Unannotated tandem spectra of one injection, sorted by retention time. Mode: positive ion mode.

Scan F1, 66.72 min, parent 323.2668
dominant (33-100%) | 262.2140
intermediate (8-33%) | 294.8355 323.2653
minor (0-8%) | 263.2176 232.8353 308.2435 59.0499 264.2300 295.8357 250.8464 276.8254 109.0502 256.8785 300.8685 101.0599 82.0267 57.0705 269.8924 249.2054 84.9600 270.8448 220.8840 136.0730 296.8594 254.8822 264.8741 95.0857 121.1014 131.0704

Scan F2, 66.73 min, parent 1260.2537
dominant (33-100%) | 639.7519 613.7731 657.7628 519.8519
intermediate (8-33%) | 611.7737 637.7538 521.8497 612.7774 638.7555 517.8533 572.6739 655.7650 656.7683 640.7520 520.8535 614.7781
minor (0-8%) | 146.9819 442.7665 518.8576 598.6896 104.1073 184.0736 597.4853 658.7610 544.6764 444.7670 629.7668 440.7728 641.7498 616.6922 501.8406 596.6923 570.6745 615.7703 503.8382 571.6740

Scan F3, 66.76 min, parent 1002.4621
dominant (33-100%) | 146.9817 597.4849 86.0969
intermediate (8-33%) | 575.5033 598.4883 721.4786
minor (0-8%) | 313.2730 184.0738 95.0860 81.0705 576.5093 780.5462 71.0734 595.4660 465.2365 311.2590 109.1012 732.4519 83.0859 121.1013 135.1172 504.3431 439.2201 502.3279 596.4731 722.4888 123.1169 621.4825 441.2383 97.1016 579.7945

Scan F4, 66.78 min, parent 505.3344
dominant (33-100%) | 505.3357
intermediate (8-33%) | 86.0969
minor (0-8%) | 163.0153 445.2714 124.9999 181.0259 446.2749 340.7993 184.0731 338.8012 87.1002 342.7968 364.7781 447.2856 95.0861 71.0737 81.0703 83.0861 274.8709 69.0705 97.1017 366.7775 90.9771 109.1014 121.1014 67.0548 368.7775

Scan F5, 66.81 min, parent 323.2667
dominant (33-100%) | 262.2140
intermediate (8-33%) | 294.8356 323.2654
minor (0-8%) | 263.2172 232.8351 308.2426 59.0499 264.2302 295.8375 250.8461 82.0269 249.2057 101.0601 276.8230 256.8792 109.0501 269.8931 57.0705 308.8625 264.8733 123.0655 270.8454 294.8714 122.0577

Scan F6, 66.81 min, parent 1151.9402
dominant (33-100%) | 587.4633
intermediate (8-33%) | 184.0732 146.9817 86.0968 588.4675
minor (0-8%) | 597.4848 311.2579 104.1073 333.2400 586.5173 502.3283 609.4855 598.4858 478.3298 81.0705 504.3447 575.5031 732.4541

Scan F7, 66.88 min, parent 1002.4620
dominant (33-100%) | 146.9817 597.4852 86.0969
intermediate (8-33%) | 575.5034 598.4875 721.4791 313.2733
minor (0-8%) | 780.5520 184.0734 81.0704 595.4708 576.5068 95.0860 465.2375 109.1013 311.2580 83.0860 104.1073 97.1017 71.0736 478.3257 435.1929 502.3312 237.2207 164.9921 612.5342 476.3160 647.4907 579.7907 121.1015 71.0863 596.4754 732.4586 467.2514 504.3429 123.1170

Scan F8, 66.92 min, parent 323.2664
dominant (33-100%) | 262.2139
intermediate (8-33%) | 294.8355 323.2655
minor (0-8%) | 263.2172 232.8347 308.2428 59.0499 295.8363 264.2291 250.8455 276.8243 269.8929 57.0705 101.0599 82.0267 296.8587 136.0730 249.2056 95.0857 300.8692 256.8793 254.8828

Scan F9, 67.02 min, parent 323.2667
dominant (33-100%) | 262.2141
intermediate (8-33%) | 294.8356 323.2657 263.2178
minor (0-8%) | 308.2439 59.0499 232.8346 264.2294 295.8362 276.8249 250.8455 101.0598 82.0270 66.9588 294.8717 95.0859 249.2054 122.0580 276.8629 136.0734 109.0500 269.8929 160.9600 256.8796 192.1362 57.0706 300.8706

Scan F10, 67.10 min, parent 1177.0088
dominant (33-100%) | 612.5319
intermediate (8-33%) | 184.0732 613.5350
minor (0-8%) | 146.9817 86.0969 587.4631 104.1072 476.3123 502.3264 647.5016 623.4962 597.4866 478.3301 530.3610 504.3432 500.3138

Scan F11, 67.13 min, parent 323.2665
dominant (33-100%) | 262.2141
intermediate (8-33%) | 294.8355 323.2657
minor (0-8%) | 263.2178 232.8352 59.0499 308.2440 264.2296 295.8372 82.0268 276.8246 250.8460 256.8781 86.0968 250.8881 109.0501 109.1014 101.0599 264.8749 296.8594 122.0575 220.8847 249.2045 269.8921 136.0735 123.0655 69.0704 264.9455 95.0862 300.8704

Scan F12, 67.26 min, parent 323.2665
dominant (33-100%) | 262.2140
intermediate (8-33%) | 294.8357 323.2654
minor (0-8%) | 263.2173 59.0499 264.2294 308.2432 232.8349 295.8355 276.8253 101.0602 249.2058 57.0705 250.8455 136.0730 82.0267 109.0501 264.8739 294.8719 254.8825 220.8837 86.0969 84.9601 95.0858 300.8689 284.3506

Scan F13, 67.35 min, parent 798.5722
dominant (33-100%) | 184.0733 798.5722
intermediate (8-33%) | 86.0969 185.0770 146.9818
minor (0-8%) | 476.3135 124.9999 104.1073 530.3613 69.0705 473.1452 57.0707 471.1489 71.0863 186.0776 83.0860 95.0861 163.0155 455.1350 109.1013 181.0256 81.0705 59.0496 97.1013 71.0733 453.1303 623.5036 87.1000 477.3173 531.3646 464.3493 121.1014 317.1461 60.0813 502.3301 492.3455

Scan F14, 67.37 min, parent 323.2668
dominant (33-100%) | 262.2140
intermediate (8-33%) | 294.8356 323.2655
minor (0-8%) | 263.2175 232.8350 308.2432 59.0499 264.2297 295.8369 66.9480 250.8462 136.0731 82.0270 276.8247 220.8836 249.2062 256.8788 109.0500 86.0967 101.0600 57.0705 192.1352 296.8585 81.0704 276.8635 294.8712 254.8820 300.8677 264.8747 84.9600

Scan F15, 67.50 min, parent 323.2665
dominant (33-100%) | 262.2140
intermediate (8-33%) | 294.8355 323.2655 263.2176
minor (0-8%) | 308.2430 264.2292 232.8353 59.0499 295.8367 101.0603 250.8459 82.0267 276.8247 57.0705 296.8585 109.0501 254.8817 249.2059 264.8735 269.8920 95.0857 86.0968 122.0574 69.0705 115.0754 192.1364 300.8686 136.0731 131.0701 250.8889 264.9451

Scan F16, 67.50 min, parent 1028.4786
dominant (33-100%) | 146.9816 623.5002 86.0969
intermediate (8-33%) | 601.5193 624.5035 747.4931 311.2578
minor (0-8%) | 184.0733 602.5213 95.0858 493.2657 681.4781 109.1015 806.5614 81.0704 476.3118 135.1168 530.3601 621.4835 104.1074 97.1015 237.2215 83.0860 339.2886 121.1013 164.9924 123.1171 439.2231 312.2591

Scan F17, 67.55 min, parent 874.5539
dominant (33-100%) | 623.5002 146.9816 86.0969
intermediate (8-33%) | 624.5029 601.5186 747.4913 311.2588
minor (0-8%) | 806.5645 602.5231 530.3632 95.0858 71.0735 81.0706 184.0726 748.4909 104.1072 493.2688 71.0861 476.3134 83.0860 464.3492 85.1016 97.1014 69.0704 123.1172 67.0550 339.2897 121.1012 291.9919 135.1170 87.1002 181.0265 535.5110 531.3633 164.9920 109.1017

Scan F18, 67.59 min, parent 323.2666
dominant (33-100%) | 262.2140
intermediate (8-33%) | 294.8356 323.2660
minor (0-8%) | 263.2175 308.2437 264.2296 59.0500 295.8360 232.8351 136.0732 250.8461 82.0267 300.8689 254.8828 109.0498 101.0601 122.0576 57.0706 95.0859 294.8715 276.8253 83.0859 249.2066 131.0703 86.0969

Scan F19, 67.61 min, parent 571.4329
dominant (33-100%) | 486.3678
intermediate (8-33%) | 471.3442 487.3714 571.4323
minor (0-8%) | 472.3470 175.0730 59.0488

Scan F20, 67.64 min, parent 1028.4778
dominant (33-100%) | 146.9817 623.5001 86.0969
intermediate (8-33%) | 601.5184 624.5036 311.2574 747.4918
minor (0-8%) | 184.0733 602.5251 493.2703 95.0860 81.0704 806.5681 681.4844 530.3604 121.1011 476.3133 621.4850 135.1167 109.1015 83.0860 104.1073 164.9921 439.2206 748.4946 339.2891 123.1165

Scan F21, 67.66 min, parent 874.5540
dominant (33-100%) | 146.9817 623.5001 86.0969
intermediate (8-33%) | 624.5042 601.5182 747.4913 311.2586
minor (0-8%) | 602.5193 806.5683 81.0704 476.3136 530.3638 748.4930 71.0737 95.0861 104.1072 83.0859 184.0736 121.1011 493.2704 109.1015 97.1017 464.3491 69.0704 85.1016 90.9768 71.0863 87.1003 67.0548 135.1168 502.3271 164.9920 237.2202

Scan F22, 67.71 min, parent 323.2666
dominant (33-100%) | 262.2141
intermediate (8-33%) | 294.8356 323.2654
minor (0-8%) | 263.2179 308.2431 59.0500 264.2296 232.8350 295.8374 82.0269 250.8474 276.8250 136.0731 109.0501 254.8814 300.8676 101.0600 249.2065 123.0655 220.8833 269.8940 192.1358 86.0967 294.8717 57.0706

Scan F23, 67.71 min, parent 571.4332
dominant (33-100%) | 486.3675 471.3443
intermediate (8-33%) | 487.3710 571.4266
minor (0-8%) | 175.0726 59.0499 90.9771 472.3474 89.0600 95.0858 57.0706 86.0967 184.0729 81.0702

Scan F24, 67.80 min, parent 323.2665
dominant (33-100%) | 262.2140
intermediate (8-33%) | 294.8354 323.2654
minor (0-8%) | 263.2175 308.2430 59.0500 232.8353 264.2291 295.8378 82.0270 276.8248 250.8460 136.0732 101.0600 109.0499 254.8822 249.2070 220.8832 123.0656 294.8715 296.8590 81.0704 192.1360 57.0706 178.1201

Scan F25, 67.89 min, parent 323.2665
dominant (33-100%) | 262.2141
intermediate (8-33%) | 294.8357 323.2661
minor (0-8%) | 263.2172 308.2435 264.2298 59.0500 232.8355 295.8360 101.0599 109.0496 122.0574 250.8460 82.0264 249.2060 254.8819 276.8255 220.8836 294.8713 214.8260 136.0728 300.8688

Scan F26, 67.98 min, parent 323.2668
dominant (33-100%) | 262.2141
intermediate (8-33%) | 294.8356 323.2656
minor (0-8%) | 263.2173 264.2294 308.2424 59.0499 232.8353 295.8368 82.0268 101.0602 276.8253 250.8452 109.0500 136.0730 296.8590 122.0578 178.1208 220.8834 95.0859 256.8791 57.0705

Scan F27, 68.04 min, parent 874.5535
dominant (33-100%) | 623.5002 146.9817 86.0969
intermediate (8-33%) | 601.5179 624.5042 747.4927
minor (0-8%) | 806.5693 602.5231 95.0858 528.3444 71.0735 478.3278 184.0732 67.0988 748.4898 607.5062 71.0861 731.4958 491.2545 104.1072 85.1015 81.0703 69.0704 83.0859 97.1014 93.0703 109.1013 90.9772 121.1015 164.9922 529.3481 67.0548

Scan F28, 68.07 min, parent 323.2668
dominant (33-100%) | 262.2139
intermediate (8-33%) | 294.8355 323.2662 263.2173
minor (0-8%) | 308.2434 264.2291 59.0493 232.8348 295.8370 82.0270 249.2052 101.0593 250.8451 136.0725 276.8249 109.0493 296.8595 294.8715 192.1354 300.8701 250.8910

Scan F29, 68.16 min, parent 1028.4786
dominant (33-100%) | 146.9817 623.5000 86.0969
intermediate (8-33%) | 601.5178 624.5031 747.4932
minor (0-8%) | 602.5203 184.0732 806.5664 491.2526 95.0859 83.0859 164.9922 311.2577 109.1017 621.4846 81.0703 748.4954 85.1016 313.2738 121.1012 79.0548 528.3425 97.1015 93.0702

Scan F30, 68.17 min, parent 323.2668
dominant (33-100%) | 262.2140
intermediate (8-33%) | 294.8357 323.2656
minor (0-8%) | 263.2174 308.2431 264.2290 232.8353 59.0499 295.8360 82.0268 276.8252 101.0600 109.0500 249.2054 220.8834 250.8457 296.8573 294.8716 250.8865

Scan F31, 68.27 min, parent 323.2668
dominant (33-100%) | 262.2139
intermediate (8-33%) | 294.8355 323.2654
minor (0-8%) | 263.2173 308.2430 264.2296 59.0499 232.8351 82.0268 295.8358 276.8240 101.0599 300.8678 250.8448 296.8586 109.0499 122.0574 136.0730 269.8927 192.1357

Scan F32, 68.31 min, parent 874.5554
dominant (33-100%) | 623.5001 146.9817 86.0969
intermediate (8-33%) | 624.5038 601.5189 747.4909
minor (0-8%) | 806.5736 71.0735 184.0735 95.0858 528.3441 602.5223 69.0705 83.0859 491.2535 90.9771 731.4984 874.5670 71.0861 81.0704 85.1017 104.1073 291.9927 748.4900 97.1017 109.1015 93.0701 67.0550 164.9926 313.2736 121.1013 649.5226 607.5013 530.3596 311.2581 135.1172

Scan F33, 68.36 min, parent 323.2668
dominant (33-100%) | 262.2139
intermediate (8-33%) | 323.2657 294.8354
minor (0-8%) | 263.2175 308.2431 264.2299 59.0499 232.8348 82.0268 295.8367 101.0597 136.0731 123.0655 109.0499 296.8590 122.0577 249.2063 250.8461 256.8785 254.8826 276.8248 300.8690

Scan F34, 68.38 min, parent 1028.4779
dominant (33-100%) | 146.9817 623.5001 86.0969
intermediate (8-33%) | 601.5190 624.5044 747.4940
minor (0-8%) | 184.0736 649.5143 602.5217 95.0858 83.0860 528.3451 621.4833 806.5580 121.1013 491.2533 311.2577 81.0704 748.4906 90.9770 93.0702 313.2723 288.9219 97.1015 104.1069 650.5202 622.4866 478.3263 164.9923 109.1015 469.2693 107.0856 633.5210

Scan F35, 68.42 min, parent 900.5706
dominant (33-100%) | 146.9817 649.5158 86.0969
intermediate (8-33%) | 650.5196 627.5348 773.5078
minor (0-8%) | 628.5400 71.0737 95.0858 832.5738 491.2538 623.4995 81.0704 83.0859 528.3440 774.5151 121.1015 104.1072 184.0735 164.9926 93.0702 97.1017 67.0549 69.0706 79.0546 90.9769 109.1013 71.0861 291.9912 107.0859 87.1004 135.1168 147.9852 504.3466

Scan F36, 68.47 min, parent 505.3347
dominant (33-100%) | 505.3361
intermediate (8-33%) | 86.0969
minor (0-8%) | 445.2714 163.0153 124.9999 446.2745 181.0257 184.0733 87.1002 71.0735 95.0859 340.7995 90.9768 81.0704 69.0704 83.0860 338.7997 109.1014 342.7979 364.7800 67.0548 97.1016 309.2789

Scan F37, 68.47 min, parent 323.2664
dominant (33-100%) | 262.2139
intermediate (8-33%) | 323.2655 294.8358
minor (0-8%) | 263.2176 308.2431 264.2295 59.0499 232.8355 82.0267 66.9244 101.0602 295.8371 109.0499 136.0729 276.8251 296.8582 57.0705 122.0575 220.8829 249.2059

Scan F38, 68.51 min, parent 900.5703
dominant (33-100%) | 649.5157 146.9817 86.0969
intermediate (8-33%) | 627.5346 650.5199 773.5080
minor (0-8%) | 628.5370 71.0736 832.5796 528.3452 491.2537 81.0705 90.9773 95.0861 121.1017 774.5071 69.0705 504.3440 83.0861 184.0735 97.1015 93.0705 104.1074 623.5013 67.0548 109.1016 107.0861 135.1168 625.5092

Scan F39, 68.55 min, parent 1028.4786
dominant (33-100%) | 623.5002 146.9816 86.0969
intermediate (8-33%) | 624.5039 601.5181 747.4911
minor (0-8%) | 184.0732 649.5170 313.2722 491.2538 95.0860 806.5610 341.3057 621.4871 650.5182 528.3446 83.0861 633.5170 109.1014 748.4991 81.0703 93.0702 97.1017 104.1077 757.5128 602.5203 121.1014 90.9771 463.2226 226.9523 107.0858 164.9926 288.9224

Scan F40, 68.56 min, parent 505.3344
dominant (33-100%) | 505.3358
intermediate (8-33%) | 86.0969
minor (0-8%) | 445.2709 163.0153 124.9998 446.2745 181.0255 184.0732 87.1002 447.2860 71.0735 95.0858 81.0704 109.1015 69.0704 90.9771 340.7981 83.0859 97.1016 338.8007 342.7964 67.0548

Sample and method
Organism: Bathymodiolus brooksi
Instrument: Q Exactive
Preparation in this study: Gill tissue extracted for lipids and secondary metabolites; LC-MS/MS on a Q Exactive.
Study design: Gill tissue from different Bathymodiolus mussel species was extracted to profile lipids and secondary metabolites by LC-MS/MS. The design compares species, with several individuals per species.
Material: gill tissue
Study: Bathymodiolus comp
Accession: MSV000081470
